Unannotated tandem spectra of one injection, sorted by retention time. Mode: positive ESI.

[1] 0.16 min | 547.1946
233.0802 (12), 337.1052 (100), 338.1079 (22)

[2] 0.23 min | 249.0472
82.9995 (5), 101.0084 (49), 111.0044 (5), 113.0087 (17), 119.0194 (78), 120.0220 (14), 121.0174 (6), 129.0032 (41), 130.0066 (5), 131.0190 (48), 132.0182 (11), 133.0157 (6), 137.0293 (27), 139.0289 (7), 141.0056 (5), 143.0192 (37), 144.0216 (8), 145.0324 (11), 147.0147 (100), 148.0152 (14), 149.0145 (17), 149.0300 (28), 155.0184 (30), 157.0342 (5), 159.0136 (15), 161.0298 (37), 162.0303 (13), 165.0256 (8), 167.0195 (9), 171.0158 (16), 173.0290 (33), 174.0299 (5), 175.0294 (5), 177.0244 (12), 185.0293 (11), 189.0265 (7)

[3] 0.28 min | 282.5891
85.0288 (12), 106.0493 (11), 109.0304 (9), 119.0186 (15), 127.0399 (23), 128.0256 (11), 131.0171 (12), 132.9589 (9), 137.0275 (9), 138.0345 (18), 143.0192 (57), 144.0309 (14), 145.0194 (9), 147.0427 (29), 153.0394 (14), 155.0200 (54), 156.0451 (14), 157.0382 (9), 158.9983 (10), 161.0307 (48), 162.0440 (17), 163.0312 (9), 167.0186 (12), 173.0302 (100), 174.0329 (18), 175.0265 (13), 177.0081 (13), 183.0504 (34), 185.0328 (40), 186.0340 (9), 189.0051 (9), 192.0546 (31), 203.0386 (26), 215.0354 (16), 221.0520 (18), 245.0489 (10)

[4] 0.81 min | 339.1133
105.0334 (38), 157.0853 (13), 163.0760 (34), 212.9800 (5), 233.0838 (5), 337.1073 (100)

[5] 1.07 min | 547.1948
233.0805 (14), 337.1068 (100), 338.1114 (21), 339.1164 (3), 407.0568 (3)

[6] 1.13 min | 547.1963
233.0797 (16), 337.1073 (100), 338.1098 (20), 339.1114 (3), 407.0569 (2)

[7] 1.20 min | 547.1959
233.0797 (15), 337.1071 (100), 338.1102 (18), 339.1103 (3), 407.0591 (2)

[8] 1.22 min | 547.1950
233.0805 (17), 234.0842 (2), 337.1066 (100), 338.1088 (18), 339.1155 (3), 407.0601 (3)

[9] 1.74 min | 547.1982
233.0804 (12), 337.1078 (100), 338.1105 (21), 339.1145 (4)

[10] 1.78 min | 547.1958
233.0810 (13), 337.1073 (100), 338.1136 (19), 339.1121 (3)

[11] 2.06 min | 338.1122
105.0353 (18), 137.0652 (17), 163.0797 (21), 215.0257 (47), 338.1146 (100)

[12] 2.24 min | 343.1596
105.0354 (92), 106.0373 (7), 125.0607 (5), 153.0577 (16), 163.0778 (100), 164.0820 (5), 185.0850 (26)

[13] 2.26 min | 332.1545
105.0354 (17), 106.0406 (2), 149.0619 (100), 150.0644 (10), 215.0249 (3)

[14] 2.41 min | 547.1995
233.0817 (13), 337.1108 (100), 338.1148 (20), 339.1181 (3)

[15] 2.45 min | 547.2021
233.0831 (15), 234.0830 (2), 337.1107 (100), 338.1141 (23)

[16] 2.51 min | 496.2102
85.0303 (7), 87.0476 (3), 97.0306 (5), 125.0604 (4), 127.0406 (3), 133.0541 (5), 153.0568 (27), 154.0652 (7), 167.0721 (5), 170.0610 (4), 185.0844 (100), 186.0882 (12), 197.0838 (10), 209.0820 (11), 211.0583 (4), 227.0962 (10), 251.1270 (5), 259.0717 (6), 263.0934 (4), 268.0711 (5), 281.1069 (5), 283.1571 (5), 285.0750 (3), 337.1085 (7), 338.1146 (4), 403.0993 (5), 453.6566 (3)

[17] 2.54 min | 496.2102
105.0339 (6), 149.0621 (6), 153.0571 (25), 154.0666 (9), 170.0643 (5), 185.0857 (100), 186.0881 (17), 194.0610 (9), 197.0840 (12), 209.0839 (11), 215.0275 (6), 217.0223 (5), 227.0941 (8), 267.0564 (6), 267.1232 (7), 283.1583 (9), 284.1702 (6), 285.0712 (6), 287.0486 (6), 337.1147 (6)

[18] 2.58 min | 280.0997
92.0516 (30), 93.0572 (3), 95.0624 (4), 108.0467 (56), 109.0497 (5), 110.0626 (6), 120.0586 (3), 122.0743 (8), 123.0808 (5), 124.0896 (100), 125.0914 (9), 156.0147 (53), 157.0177 (4), 158.0104 (3), 186.0372 (15), 204.0480 (66), 205.0514 (7), 206.0447 (3), 213.1178 (22), 214.1214 (4), 280.0991 (3)

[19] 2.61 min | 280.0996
92.0517 (30), 93.0562 (3), 95.0628 (4), 107.0630 (2), 108.0469 (58), 109.0502 (5), 110.0626 (6), 120.0580 (3), 122.0743 (9), 123.0811 (3), 124.0895 (100), 125.0768 (4), 125.0923 (9), 156.0149 (46), 157.0171 (3), 186.0375 (14), 204.0481 (58), 205.0504 (6), 206.0452 (3), 213.1181 (19), 214.1219 (3), 280.0995 (2)

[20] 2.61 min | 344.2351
89.0618 (28), 95.0513 (4), 105.0357 (100), 133.0896 (21), 153.0628 (4), 163.0788 (85), 164.0830 (21), 177.1158 (4), 185.0875 (6), 211.0799 (8)

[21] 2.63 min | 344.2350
89.0625 (18), 105.0359 (95), 106.0387 (8), 133.0885 (21), 163.0786 (100), 164.0845 (8), 177.1170 (4), 211.0856 (6), 217.0835 (4), 327.2044 (6)

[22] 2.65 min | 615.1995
301.0791 (10), 337.1117 (100), 338.1145 (17), 339.1171 (2)

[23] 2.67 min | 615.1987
301.0780 (12), 302.0802 (3), 337.1122 (100), 338.1151 (19)

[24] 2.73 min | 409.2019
391.2026 (94), 392.2083 (20), 407.1910 (7), 409.2003 (100)

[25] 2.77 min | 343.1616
105.0362 (100), 106.0397 (10), 145.0220 (4), 149.0670 (5), 163.0799 (98), 164.0836 (15), 215.0295 (4), 283.1619 (4)

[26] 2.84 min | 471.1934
149.0620 (5), 181.0559 (9), 203.0591 (5), 219.0648 (5), 233.0848 (11), 234.0907 (25), 235.0953 (5), 261.1093 (17), 285.0710 (6), 441.1822 (8), 469.2022 (5), 471.1946 (100)

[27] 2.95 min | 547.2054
233.0846 (16), 234.0881 (3), 249.0729 (3), 337.1128 (100), 338.1161 (25), 339.1165 (3)

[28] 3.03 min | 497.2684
137.0627 (31), 181.0525 (10), 249.0705 (5), 261.1136 (5), 267.1609 (8), 271.1027 (10), 283.1549 (7), 285.0741 (4), 305.1037 (5), 323.1575 (5), 337.1174 (8), 479.2597 (44), 480.2597 (12), 495.2577 (19), 497.2695 (100)

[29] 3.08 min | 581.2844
149.0639 (2), 181.0564 (3), 207.1012 (3), 239.1335 (3), 265.1479 (18), 266.1500 (3), 267.1633 (100), 268.1681 (15), 283.0846 (2), 283.1596 (2), 287.0703 (3), 337.1140 (70), 338.1181 (19), 339.1837 (2), 365.1468 (8), 366.1460 (3), 423.1146 (2)

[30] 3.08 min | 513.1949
149.0660 (6), 181.0476 (7), 199.0697 (7), 215.0653 (19), 217.0810 (19), 233.0811 (16), 235.0919 (33), 267.1642 (100), 268.1662 (16), 269.1796 (6), 283.1611 (18), 337.1173 (7), 511.1773 (12), 511.2399 (7), 513.1926 (20)

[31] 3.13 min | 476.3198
89.0621 (50), 103.0435 (16), 133.0899 (92), 149.0641 (33), 177.1175 (32), 181.0561 (13), 197.0197 (15), 215.0320 (27), 233.0862 (100), 249.0819 (51), 265.1128 (38), 265.1518 (46), 267.1631 (87), 459.2913 (16)

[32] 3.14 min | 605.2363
149.0637 (2), 181.0559 (3), 249.1211 (6), 250.1192 (3), 261.1150 (2), 265.1116 (3), 267.1633 (2), 291.1294 (13), 292.1327 (2), 293.1443 (2), 321.1477 (2), 323.1520 (3), 337.1173 (11), 338.1177 (3), 365.0932 (2), 365.1459 (25), 366.1504 (7), 379.1861 (2), 590.2116 (2), 605.2356 (100)

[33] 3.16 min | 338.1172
105.0356 (18), 149.0617 (19), 179.0061 (22), 215.0248 (21), 232.0775 (63), 233.0849 (20), 338.1184 (100)

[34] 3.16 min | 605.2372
149.0622 (3), 163.0817 (3), 181.0533 (5), 249.1193 (5), 261.1189 (4), 265.1486 (4), 267.1426 (3), 267.1638 (6), 291.1286 (65), 292.1307 (10), 293.1417 (8), 337.1125 (16), 338.1179 (7), 339.1913 (4), 365.1448 (48), 366.1429 (8), 399.0829 (4), 445.1969 (3), 605.2328 (100)

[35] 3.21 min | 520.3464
87.0473 (8), 89.0625 (67), 131.0746 (4), 133.0900 (100), 134.0947 (8), 175.1002 (6), 177.1181 (45), 178.1215 (3), 181.0532 (7), 207.1035 (5), 219.1079 (3), 221.1459 (5), 251.1327 (5), 267.1684 (4), 268.0883 (5), 279.1263 (4), 281.1463 (8), 283.1227 (4), 291.1267 (4), 293.1463 (4), 309.1877 (4), 327.2162 (4), 337.1145 (20), 338.1151 (6), 459.2920 (3), 503.3186 (17), 504.3257 (7)

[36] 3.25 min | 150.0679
77.0418 (11), 95.0519 (31), 96.0572 (5), 105.0061 (6), 105.0385 (100), 106.0415 (12)

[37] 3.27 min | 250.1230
115.0570 (23), 116.0653 (28), 117.0744 (15), 128.0650 (40), 129.0736 (83), 131.0892 (47), 141.0738 (70), 142.0810 (35), 143.0867 (15), 144.0616 (51), 145.0693 (42), 146.0740 (24), 155.0634 (20), 156.0641 (17), 157.0702 (59), 158.0741 (29), 159.0486 (14), 159.0842 (100), 161.0647 (30), 161.1001 (22), 169.0699 (15), 170.0768 (59), 171.0506 (24), 171.0867 (35), 172.0568 (23), 173.0642 (26), 174.0729 (25), 175.0782 (20), 187.0805 (42), 189.0610 (25), 189.0954 (25), 201.0575 (15), 203.0761 (54), 204.0846 (42), 216.0838 (21), 231.1074 (18)

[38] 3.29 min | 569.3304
249.1202 (10), 250.1239 (2), 337.1161 (1), 365.1430 (1), 569.3297 (100)

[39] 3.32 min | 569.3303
181.0551 (1), 249.1199 (12), 250.1232 (2), 267.1643 (1), 323.1569 (1), 337.1189 (1), 569.3307 (100)

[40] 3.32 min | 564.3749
89.0632 (62), 103.0428 (9), 131.0715 (9), 133.0899 (100), 134.0942 (12), 177.1180 (40), 221.1438 (11), 249.1193 (38), 251.1329 (17), 261.0504 (8), 267.1642 (55), 287.1266 (16), 301.1433 (15), 319.1199 (13), 319.1616 (7), 321.1423 (19), 323.1569 (21), 337.1139 (77), 338.1201 (27), 365.1433 (25), 399.0918 (9), 417.0993 (11), 503.3310 (8), 547.3488 (21)

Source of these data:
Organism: Homo sapiens
Acquired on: maXis
Preparation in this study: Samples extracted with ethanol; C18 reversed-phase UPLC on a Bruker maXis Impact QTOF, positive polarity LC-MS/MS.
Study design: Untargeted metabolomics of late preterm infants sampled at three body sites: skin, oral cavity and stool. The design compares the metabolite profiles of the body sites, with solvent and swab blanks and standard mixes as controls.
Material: skin swab
Method: C18 RP-UPLC maXis Impact positive mode
Clinical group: healthy late preterm infant
Tags: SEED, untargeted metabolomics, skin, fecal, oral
